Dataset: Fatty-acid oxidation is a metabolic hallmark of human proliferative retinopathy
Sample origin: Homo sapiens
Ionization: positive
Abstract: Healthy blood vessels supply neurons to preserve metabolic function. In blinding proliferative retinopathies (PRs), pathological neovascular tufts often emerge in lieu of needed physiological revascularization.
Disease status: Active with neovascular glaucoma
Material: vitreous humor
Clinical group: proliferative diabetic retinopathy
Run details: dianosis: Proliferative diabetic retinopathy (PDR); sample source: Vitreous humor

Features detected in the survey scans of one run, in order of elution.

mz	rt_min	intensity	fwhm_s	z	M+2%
138.055	8.96	1.4e6	4	1	-
144.982	8.96	1.1e6	12	-	-
141.066	8.96	7.6e5	3	1	3
214.095	8.96	9.5e4	16	-	-
416.840	8.96	8.9e4	9	-	-
217.107	8.96	5.8e5	11	-	-
160.037	8.96	8.9e4	4	-	-
171.149	8.97	1.7e6	10	-	-
248.149	8.97	3.2e5	5	-	-
123.092	8.98	7.8e5	8	-	-
200.068	8.98	2.8e5	6	-	-
353.219	8.99	2.6e5	9	1	-
184.094	9.00	6.7e5	6	-	-
125.021	9.01	1.2e5	5	-	-
143.081	9.01	1.1e5	4	-	-
162.347	9.02	3.3e5	5	1	-
161.879	9.02	2.0e5	6	-	-
81.520	9.02	1.5e5	2	-	-
188.128	9.03	2.8e5	5	1	-
161.877	9.03	8.9e4	5	-	-
147.076	9.03	1.0e5	32	-	-
418.880	9.03	9.9e4	17	-	-
162.109	9.04	9.6e5	5	-	-
162.117	9.04	3.4e5	5	-	-
162.168	9.04	1.4e5	4	-	-
301.173	9.04	1.2e5	3	-	-
162.116	9.05	7.0e5	5	-	-
162.118	9.05	2.5e5	4	-	-
279.191	9.05	1.9e5	4	-	-
77.039	9.05	9.4e4	2	-	-
350.892	9.06	3.2e5	19	-	-
235.165	9.06	1.4e5	3	-	-
120.091	9.09	5.5e5	3	-	-
100.076	9.11	3.9e5	13	-	-
214.083	9.12	9.1e4	2	-	-
84.960	9.13	1.7e6	14	1	-
144.982	9.13	1.1e6	12	-	-
90.977	9.14	1.1e5	11	-	-
220.934	9.17	2.5e5	17	-	-
288.922	9.17	2.9e5	15	-	-
214.084	9.17	9.6e4	8	-	-
141.000	9.18	8.1e5	4	-	-
217.107	9.18	7.8e5	17	-	-
114.091	9.18	7.0e5	7	-	-
149.023	9.18	6.5e5	19	-	-
118.065	9.18	6.2e5	20	-	-
241.031	9.18	3.2e5	9	1	-
214.095	9.18	9.9e4	16	-	-
175.112	9.23	1.0e5	4	-	-
330.170	9.23	1.0e5	5	2	-
197.101	9.24	1.7e6	2	-	-
349.041	9.24	1.1e5	8	-	-
116.071	9.24	7.8e5	3	-	-
281.053	9.24	3.2e5	7	-	-
157.108	9.24	1.8e5	3	-	-
70.065	9.24	1.6e5	2	-	-
127.098	9.24	1.1e5	6	-	-
343.024	9.25	1.1e5	6	-	-
477.147	9.25	1.0e5	5	-	-
219.083	9.26	9.3e5	6	1	-
349.230	9.26	9.3e5	4	1	-
130.097	9.26	8.3e5	6	1	-
175.383	9.26	2.1e5	6	-	-
254.092	9.26	1.6e5	6	-	-
235.057	9.26	1.5e5	5	-	-
415.176	9.26	1.3e5	4	-	-
371.212	9.27	1.4e6	3	1	-
176.116	9.27	1.3e6	6	1	-
158.092	9.27	9.3e5	4	1	-
213.075	9.27	4.3e5	6	-	-
387.177	9.27	1.9e5	5	1	-
409.159	9.27	1.8e5	5	1	-
174.857	9.27	1.3e5	6	-	-
300.098	9.27	1.1e5	6	-	-
214.084	9.27	1.0e5	10	-	-
189.134	9.28	1.2e6	2	-	-
179.090	9.28	4.2e5	6	1	-
259.071	9.28	3.4e5	6	1	-
393.194	9.28	2.6e5	4	1	-
276.101	9.28	1.8e5	6	-	-
180.074	9.28	1.1e5	6	-	-
114.091	9.30	7.1e5	9	-	-
450.213	9.30	9.3e4	5	-	-
217.155	9.31	9.9e4	4	-	-
144.982	9.31	9.1e5	17	-	-
141.000	9.31	7.6e5	6	-	-
173.081	9.32	1.3e5	193	-	-
115.087	9.33	5.2e5	2	-	-
132.102	9.33	2.8e5	7	-	-
141.000	9.34	7.7e5	3	-	-
70.065	9.34	3.9e5	3	-	-
112.087	9.35	1.9e5	4	-	-
332.229	9.35	1.8e5	4	-	-
318.213	9.36	1.3e6	4	1	-
217.049	9.36	1.3e5	6	-	-
115.087	9.37	9.0e5	2	1	-
166.084	9.37	5.7e5	5	1	-
309.178	9.37	4.3e5	4	1	-
239.031	9.37	1.6e5	5	-	-
145.099	9.38	2.6e5	4	1	-
